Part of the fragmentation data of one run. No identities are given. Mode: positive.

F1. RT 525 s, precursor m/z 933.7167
#Product m/z,RA
184.073,298
369.353,517
604.544,296
615.497,300
616.498,533
645.451,226
698.628,427
727.561,1369
774.633,334
856.618,183
856.716,4816
898.762,699
903.740,3457
933.717,9999

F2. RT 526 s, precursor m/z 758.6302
#Product m/z,RA
184.072,3301
301.140,1057
333.201,741
369.352,1938
461.366,422
579.526,371
581.544,688
599.502,488
632.631,697
696.603,545
696.698,888
701.545,9999
737.607,7582
737.752,3268

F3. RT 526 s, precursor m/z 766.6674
#Product m/z,RA
184.073,2739
301.141,455
369.351,587
461.362,464
581.541,528
701.547,3466
737.609,3088
737.755,1074
758.569,9999
766.662,797

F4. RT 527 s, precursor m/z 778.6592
#Product m/z,RA
184.073,1056
491.352,360
581.543,673
599.502,400
701.553,3493
737.623,2783
737.745,598
743.624,1176
758.571,9999
761.635,611
766.551,1647
766.617,807
766.679,1136
778.667,2519

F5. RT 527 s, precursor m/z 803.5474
#Product m/z,RA
413.267,5473
491.342,931
701.547,2802
737.551,1132
737.610,2302
737.748,963
743.626,2768
758.572,9999
761.643,894
766.524,803
766.576,1378
766.678,752
778.601,700
778.661,3576

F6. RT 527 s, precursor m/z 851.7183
#Product m/z,RA
413.265,3776
595.475,539
701.547,1063
737.621,794
737.742,498
743.613,682
758.574,3261
766.554,702
766.671,716
778.650,879
778.684,533
803.546,1640
803.699,552
851.710,9999

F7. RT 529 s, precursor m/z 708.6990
#Product m/z,RA
59.063,1155
409.331,608
411.348,1036
435.349,355
463.381,363
491.412,540
519.441,396
547.474,312
575.503,408
632.638,287
672.630,1476
682.601,663
687.557,973
708.696,9999

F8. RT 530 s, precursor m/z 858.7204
#Product m/z,RA
409.333,560
411.348,1255
463.379,553
491.407,590
547.472,554
575.504,723
632.638,1115
708.609,2842
708.700,9999
723.503,597
723.629,733
723.739,1094
841.690,989
858.720,3515

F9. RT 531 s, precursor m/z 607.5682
#Product m/z,RA
301.141,9999
413.263,3708
579.292,906
579.537,1012
607.566,1470

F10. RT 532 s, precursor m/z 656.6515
#Product m/z,RA
252.268,598
264.269,6274
282.279,1106
614.622,1472
632.635,9999
656.650,5068

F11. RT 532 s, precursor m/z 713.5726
#Product m/z,RA
264.268,2010
282.278,340
614.625,628
632.633,7363
656.649,9999
713.569,6020

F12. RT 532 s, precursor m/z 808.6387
#Product m/z,RA
184.073,337
264.267,802
614.616,533
632.630,6347
656.646,7885
713.567,9999
748.606,3066
808.638,643

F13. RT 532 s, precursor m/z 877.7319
#Product m/z,RA
184.074,326
264.268,342
450.355,453
595.470,418
597.478,258
632.630,3960
656.648,3986
713.568,5263
748.606,3496
749.507,231
808.578,3020
808.628,615
808.684,1068
877.730,9999

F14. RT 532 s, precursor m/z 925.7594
#Product m/z,RA
575.508,1494
589.477,597
595.469,1145
599.495,558
632.633,1538
656.651,1932
713.568,2649
748.613,1284
808.583,1110
851.711,8803
869.721,539
877.731,9999
886.735,9203
925.749,7880

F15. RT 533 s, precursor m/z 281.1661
#Product m/z,RA
121.029,510
122.031,384
149.023,7836
150.026,7963
151.028,9999
205.087,312
206.088,528
207.091,1577
261.127,444
281.162,1197

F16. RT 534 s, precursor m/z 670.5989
#Product m/z,RA
268.302,2217
339.289,1302
341.297,1074
352.231,1040
352.354,1235
369.346,8619
370.354,8921
397.333,1865
590.622,2571
608.636,9999
633.584,9852
635.592,3947
666.673,2349
668.627,2944

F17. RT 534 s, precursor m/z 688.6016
#Product m/z,RA
302.219,323
369.351,3122
370.354,3239
397.328,798
411.344,383
590.631,928
608.634,3078
633.577,2539
635.595,1770
648.649,420
666.686,393
668.623,975
670.563,9999
688.596,5234

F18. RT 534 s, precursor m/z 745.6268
#Product m/z,RA
59.063,3137
352.368,388
369.352,1688
370.353,1994
397.333,459
590.635,427
608.641,2032
633.589,1860
635.592,1412
668.620,697
670.580,5473
688.545,876
688.601,4938
745.623,9999

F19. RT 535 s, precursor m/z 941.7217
#Product m/z,RA
184.073,421
577.520,566
607.489,278
615.496,282
632.502,222
633.504,329
670.569,305
688.596,396
745.624,1047
751.568,609
751.761,236
871.737,260
906.773,3828
941.726,9999

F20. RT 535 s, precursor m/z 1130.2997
#Product m/z,RA
299.064,215
355.070,896
371.102,1505
429.089,565
445.120,1043
519.137,215
672.624,909
745.623,204
906.756,1293
941.725,6259
950.759,1102
1130.298,9999

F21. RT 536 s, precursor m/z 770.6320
#Product m/z,RA
435.350,469
437.361,539
439.382,483
517.425,531
547.472,684
601.519,446
709.554,2373
734.627,4121
739.587,9999
739.759,355
770.626,2478

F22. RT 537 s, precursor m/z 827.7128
#Product m/z,RA
261.219,206
545.463,179
547.471,799
549.489,631
571.473,693
573.492,280
599.509,389
709.558,846
734.628,1637
739.585,4160
770.435,418
770.623,2424
809.697,306
827.712,9999

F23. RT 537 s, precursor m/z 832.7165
#Product m/z,RA
184.073,1196
239.095,600
299.061,1110
300.063,528
355.070,3100
356.071,2054
429.089,526
549.491,490
571.470,543
734.626,503
739.587,1476
770.624,826
827.712,9999
832.714,8095

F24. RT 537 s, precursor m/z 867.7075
#Product m/z,RA
299.061,192
355.069,424
356.071,292
575.498,118
611.466,167
827.710,581
832.243,308
832.589,426
832.710,1722
833.243,3874
867.706,9999

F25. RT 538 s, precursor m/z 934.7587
#Product m/z,RA
597.487,364
656.633,821
833.246,599
867.703,5073
879.740,9999
899.757,469
917.733,641
934.762,5478

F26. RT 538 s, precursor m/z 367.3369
#Product m/z,RA
88.113,9999
89.116,3845
149.023,7367
367.337,1036

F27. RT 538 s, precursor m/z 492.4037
#Product m/z,RA
60.083,322
102.128,9999
145.102,414
149.023,3796
159.117,369
322.315,494
367.260,2397
367.332,1848
367.352,1318
492.409,1800

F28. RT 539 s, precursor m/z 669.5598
#Product m/z,RA
264.268,973
266.284,507
278.284,5087
296.294,720
369.352,382
628.642,1172
646.650,9999
647.458,2661
664.658,2300
669.564,773

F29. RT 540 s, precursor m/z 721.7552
#Product m/z,RA
59.062,1066
469.417,367
579.531,407
601.517,652
646.649,478
686.547,1600
686.642,9999
699.494,1808
699.595,5786
721.750,419

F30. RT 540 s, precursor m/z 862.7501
#Product m/z,RA
397.273,410
549.485,450
571.476,839
575.504,393
579.546,358
686.560,2558
686.639,9999
699.496,1665
699.589,5961
721.496,2632
721.611,9496
827.712,5239
845.725,461
862.738,5170

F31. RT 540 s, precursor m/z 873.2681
#Product m/z,RA
59.062,1162
549.492,1182
571.465,1367
575.505,1085
686.560,2008
686.639,8466
699.504,1324
699.596,3835
721.490,1523
721.624,6752
827.714,8930
862.607,1016
862.741,9330
873.266,9999

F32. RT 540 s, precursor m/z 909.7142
#Product m/z,RA
571.470,298
686.557,354
686.640,1800
699.491,354
699.597,857
721.496,478
721.615,1712
809.701,238
827.714,1786
862.745,2154
873.265,3964
873.721,672
892.720,289
909.703,9999

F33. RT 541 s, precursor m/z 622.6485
#Product m/z,RA
268.300,1032
282.311,627
311.294,912
312.328,1040
321.280,1218
325.308,1141
340.364,580
354.370,638
596.594,9999
604.637,1542
605.625,461
622.644,8329

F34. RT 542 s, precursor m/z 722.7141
#Product m/z,RA
59.062,403
467.410,436
468.415,401
489.392,323
685.574,1616
689.570,9999
722.711,1470

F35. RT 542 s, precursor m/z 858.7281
#Product m/z,RA
184.071,367
597.489,1045
689.570,684
760.625,2120
853.729,9999
858.734,2773

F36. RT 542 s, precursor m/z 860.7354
#Product m/z,RA
184.072,710
549.485,687
561.452,646
563.468,891
575.504,817
587.467,973
597.489,834
689.570,662
760.639,1885
825.698,713
843.704,2290
853.731,9999
858.729,6108
860.732,7802

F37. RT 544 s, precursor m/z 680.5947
#Product m/z,RA
59.063,370
184.961,440
268.976,333
269.225,1266
367.335,1009
369.352,4628
495.266,1310
551.328,1859
607.391,2228
645.559,1811
662.671,552
663.451,9999

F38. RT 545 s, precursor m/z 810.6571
#Product m/z,RA
184.073,3540
465.397,1378
493.422,1511
495.443,873
521.458,1220
523.472,2622
537.455,2887
551.503,1633
565.483,1283
710.634,4405
725.644,6065
754.599,2825
754.683,9999
793.637,893

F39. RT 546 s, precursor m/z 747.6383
#Product m/z,RA
59.063,1118
367.225,559
369.354,480
711.571,2656
735.572,9999
747.641,6625

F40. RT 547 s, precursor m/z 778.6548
#Product m/z,RA
367.224,362
369.352,325
491.339,318
711.573,2162
735.572,9867
743.621,1029
747.641,9999

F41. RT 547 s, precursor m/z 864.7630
#Product m/z,RA
184.074,930
489.396,1400
491.409,1053
573.489,800
575.508,659
597.489,577
599.507,985
735.571,1346
747.637,1449
769.638,696
785.620,828
786.655,9999
829.723,1556
864.762,2668

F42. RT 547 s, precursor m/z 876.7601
#Product m/z,RA
277.218,382
573.487,655
575.505,1498
589.479,755
613.485,986
735.569,408
747.657,362
769.633,335
785.615,420
786.641,4697
829.731,1211
841.733,1064
864.758,1526
869.720,9999

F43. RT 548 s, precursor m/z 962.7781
#Product m/z,RA
575.504,857
587.465,365
589.491,1080
599.502,475
601.519,1739
613.485,1086
625.522,386
851.721,452
869.727,3491
879.747,1893
886.755,3540
927.773,9999
962.779,6406

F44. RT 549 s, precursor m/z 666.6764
#Product m/z,RA
367.337,355
369.352,2849
370.356,450
608.395,324
640.629,4187
646.649,357
647.462,503
647.571,3254
648.665,1156
664.464,772
664.650,9999
666.668,3596

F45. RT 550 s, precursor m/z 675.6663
#Product m/z,RA
281.285,538
360.352,6391
638.592,871
640.629,9999
641.693,2201
641.924,864
642.089,2832
642.125,302
642.296,2697
642.478,4040
642.669,1769
642.887,2585
658.640,989
675.668,1428

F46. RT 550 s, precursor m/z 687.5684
#Product m/z,RA
319.225,438
360.353,2883
640.631,9999
687.569,9286

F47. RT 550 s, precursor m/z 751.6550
#Product m/z,RA
183.174,363
263.235,328
437.361,959
439.380,7753
463.376,1490
465.396,762
491.410,2578
493.426,433
519.443,9999
547.474,2243
549.487,408
575.504,1534
736.647,8632
751.648,913

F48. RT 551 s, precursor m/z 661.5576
#Product m/z,RA
135.115,655
145.103,930
147.115,1095
161.136,810
177.127,901
275.207,717
292.299,856
293.212,2549
293.302,1277
303.149,3166
303.231,4770
360.344,792
369.349,7821
643.637,9999

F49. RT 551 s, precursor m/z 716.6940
#Product m/z,RA
59.063,5024
303.231,449
367.334,434
369.352,9999
643.643,604
661.665,409
671.576,1944
706.615,1599
716.693,7226

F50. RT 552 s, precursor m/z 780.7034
#Product m/z,RA
369.352,5327
551.516,330
577.519,881
640.630,457
671.584,1348
706.613,1234
716.589,2522
716.692,9999

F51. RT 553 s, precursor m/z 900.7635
#Product m/z,RA
261.221,550
573.487,936
574.487,2101
576.505,343
577.517,834
578.520,1966
599.501,1048
600.501,2693
601.513,404
602.520,498
838.733,932
856.748,9999
883.746,367
891.732,7875

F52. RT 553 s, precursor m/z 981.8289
#Product m/z,RA
574.495,952
577.523,423
578.525,824
599.508,557
600.505,1151
703.566,731
838.730,652
856.741,7563
865.736,889
883.760,923
891.705,2160
891.778,2488
900.759,4885
981.817,9999

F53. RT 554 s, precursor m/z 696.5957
#Product m/z,RA
369.352,1161
661.611,350
680.623,9999
696.597,1954

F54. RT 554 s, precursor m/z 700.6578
#Product m/z,RA
369.351,2851
581.542,414
661.614,939
680.624,9999
696.592,4274
700.656,4458

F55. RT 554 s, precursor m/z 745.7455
#Product m/z,RA
369.352,2112
397.369,310
580.552,313
581.542,446
661.618,1134
680.625,9999
687.573,391
696.600,3681
700.502,1068
700.659,8769

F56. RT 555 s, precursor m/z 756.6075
#Product m/z,RA
184.072,396
355.254,1190
369.353,1554
661.610,448
680.622,8730
687.568,778
696.587,6738
700.500,1185
700.657,8564
745.517,642
745.588,579
745.631,1267
745.719,663
756.610,9999

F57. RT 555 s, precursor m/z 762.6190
#Product m/z,RA
463.378,5714
465.394,9999
467.410,2399
489.395,1828
491.410,3179
517.426,2452
545.457,3441
573.488,3199
575.503,1912
601.519,5464
680.622,5889
696.591,1925
745.634,2729
756.611,3571

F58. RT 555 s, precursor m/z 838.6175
#Product m/z,RA
463.379,2408
465.394,4514
467.409,1135
489.393,817
491.410,1405
517.421,1361
545.453,1886
573.488,1472
575.505,746
601.521,2817
680.619,2259
745.635,774
762.661,9999
778.589,1255

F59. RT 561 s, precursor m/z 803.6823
#Product m/z,RA
59.063,475
413.266,4121
597.487,205
743.457,282
743.621,135
785.749,435
803.681,9999

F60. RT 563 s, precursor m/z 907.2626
#Product m/z,RA
578.523,312
602.523,406
858.762,835
893.638,389
893.723,9999
907.263,2922

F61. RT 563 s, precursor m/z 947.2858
#Product m/z,RA
429.087,380
430.093,432
893.711,6496
907.257,6471
907.771,9999
947.292,3841

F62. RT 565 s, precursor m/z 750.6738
#Product m/z,RA
88.113,685
440.385,372
468.417,311
496.445,634
549.485,545
713.650,1025
718.606,9999
750.669,5161

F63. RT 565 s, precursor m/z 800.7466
#Product m/z,RA
451.383,511
453.397,640
477.392,687
479.417,347
493.423,311
496.444,490
549.488,1355
575.509,304
713.653,995
718.607,9999
750.561,2106
750.671,8622
782.740,1156
800.748,554

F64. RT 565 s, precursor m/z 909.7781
#Product m/z,RA
549.491,358
718.602,3242
750.569,602
750.664,2990
782.735,586
800.682,843
800.754,337
843.655,9999

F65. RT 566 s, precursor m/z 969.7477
#Product m/z,RA
285.223,756
577.518,1315
603.534,4729
615.499,851
621.493,570
623.506,1665
625.519,452
879.739,832
897.755,1308
905.763,9999
914.769,4428
940.724,1727
940.799,7846
969.747,5829

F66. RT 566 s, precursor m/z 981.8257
#Product m/z,RA
59.062,412
577.527,834
603.539,2683
621.487,412
623.510,836
879.743,503
897.741,484
897.777,442
905.760,6674
914.769,2949
940.720,1159
940.794,7343
969.734,9999
981.823,6796

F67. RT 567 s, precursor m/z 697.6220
#Product m/z,RA
59.062,854
271.223,511
369.352,9999
639.567,413
656.593,1243
697.624,2037

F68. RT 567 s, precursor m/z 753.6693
#Product m/z,RA
59.063,382
183.175,387
439.380,7309
465.395,4148
467.409,2047
493.427,3537
495.442,810
521.459,9999
549.490,3923
577.521,1865
738.664,4023
753.671,1957

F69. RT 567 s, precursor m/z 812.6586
#Product m/z,RA
184.074,1737
197.081,1226
439.379,773
479.415,803
521.459,1701
549.493,584
551.504,947
575.503,652
738.661,972
776.675,6454
782.601,9999
782.700,1399
782.737,1323
812.657,7040

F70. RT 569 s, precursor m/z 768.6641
#Product m/z,RA
263.237,373
465.395,3862
467.411,9999
491.410,3950
493.424,3376
519.442,8017
521.458,2005
547.474,8930
549.487,359
575.506,5048
603.538,857
764.683,6728
768.670,3037

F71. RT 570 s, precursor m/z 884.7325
#Product m/z,RA
519.438,213
551.505,281
565.481,417
573.488,2197
575.503,4218
577.519,393
591.496,806
601.520,257
625.519,308
847.736,193
864.734,3686
867.712,1366
881.745,2734
884.744,9999

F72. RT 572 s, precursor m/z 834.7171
#Product m/z,RA
88.112,903
494.427,311
495.430,362
521.451,304
549.487,674
575.504,2051
577.517,598
603.534,1122
769.634,9999
793.693,3842

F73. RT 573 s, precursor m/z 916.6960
#Product m/z,RA
577.520,1455
591.501,2130
595.473,1208
597.489,4482
601.519,1747
603.535,5168
615.497,1025
617.515,9999
619.526,3151
621.488,1858
873.753,850
881.758,1738
890.772,5060
899.754,3897

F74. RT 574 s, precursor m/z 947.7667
#Product m/z,RA
617.515,290
910.797,718
916.739,2334
945.717,9184
947.765,9999

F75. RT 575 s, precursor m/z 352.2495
#Product m/z,RA
74.098,5805
149.023,9999
313.152,453
313.193,347

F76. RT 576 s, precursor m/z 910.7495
#Product m/z,RA
519.441,1510
521.455,2016
543.441,716
569.456,397
573.492,663
575.499,776
599.501,1821
601.518,1496
623.505,793
795.649,1066
823.681,895
840.710,9999
893.731,631
910.758,5644

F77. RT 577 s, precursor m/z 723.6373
#Product m/z,RA
59.063,1182
149.024,1267
279.161,882
297.243,1193
319.225,943
369.352,9999
391.283,1557
392.290,1983
665.446,411
665.476,397
665.586,1117
682.616,2142
687.570,8505
687.660,519

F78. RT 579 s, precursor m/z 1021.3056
#Product m/z,RA
59.061,520
604.545,346
894.745,2240
921.721,9999
933.788,9716
1021.311,5400

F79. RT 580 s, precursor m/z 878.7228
#Product m/z,RA
752.672,1586
837.636,3095
857.735,9999

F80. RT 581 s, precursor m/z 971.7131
#Product m/z,RA
621.487,1333
645.492,386
647.506,554
897.702,543
913.673,1244
913.771,1687
966.762,9999
971.717,7831

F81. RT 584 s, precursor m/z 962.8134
#Product m/z,RA
88.113,316
339.288,312
615.501,457
623.505,370
625.519,4047
627.539,323
649.519,356
651.537,850
866.724,2241
907.754,1691
919.740,1120
936.766,9999
945.760,314
962.811,7197

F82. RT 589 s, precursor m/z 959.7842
#Product m/z,RA
59.062,734
627.537,701
874.694,587
899.714,528
923.716,2614
924.719,9999
938.796,5429
953.791,4663
959.793,8891

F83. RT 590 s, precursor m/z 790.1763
#Product m/z,RA
184.072,2236
205.160,856
211.206,386
491.423,1667
491.509,441
493.428,1081
517.415,1761
517.444,805
523.498,456
549.482,415
551.502,9999
573.484,1324
575.523,1910
577.521,1329

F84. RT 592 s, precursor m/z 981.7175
#Product m/z,RA
261.222,411
337.273,561
547.478,438
573.488,1106
595.466,2345
597.489,9999
599.504,9159
601.519,1442
623.505,576
823.678,1118
859.717,643
877.724,3786
894.749,4172
899.709,3178

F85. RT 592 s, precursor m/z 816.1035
#Product m/z,RA
453.392,503
467.410,1066
481.423,4763
495.441,3349
509.456,3247
523.472,659
537.486,3020
551.500,878
565.521,918
577.519,481
754.693,9999

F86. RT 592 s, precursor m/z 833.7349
#Product m/z,RA
520.446,538
521.446,1267
522.455,1824
523.464,1898
524.462,1521
547.467,845
548.470,846
575.496,704
576.502,785
603.523,898
604.530,998
804.703,561
821.735,9999
833.730,5541

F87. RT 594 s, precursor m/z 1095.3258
#Product m/z,RA
299.062,413
355.069,1025
429.089,612
503.108,569
1054.302,9999
1095.327,3210

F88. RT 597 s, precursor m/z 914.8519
#Product m/z,RA
88.113,564
601.520,1038
603.535,9999
615.499,686
897.758,2163
902.728,1310

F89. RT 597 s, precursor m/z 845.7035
#Product m/z,RA
545.458,2963
546.461,5052
547.473,8008
548.475,9792
549.488,6414
550.491,9649
571.473,3678
572.476,6975
573.488,3758
574.491,7171
576.508,3013
599.505,4417
600.507,8961
828.717,9999

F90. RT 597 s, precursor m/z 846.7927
#Product m/z,RA
546.462,3624
547.470,6217
548.477,9560
549.484,9999
550.492,8905
551.495,5815
572.478,5259
573.484,6053
574.493,5432
575.499,4737
599.507,1991
600.509,6724
601.513,6106
829.723,8114

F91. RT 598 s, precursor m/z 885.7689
#Product m/z,RA
59.063,804
197.081,643
863.698,614
875.716,5815
880.740,5180
885.765,9999

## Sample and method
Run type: pooled QC
Method: QTOF positive mode
Title: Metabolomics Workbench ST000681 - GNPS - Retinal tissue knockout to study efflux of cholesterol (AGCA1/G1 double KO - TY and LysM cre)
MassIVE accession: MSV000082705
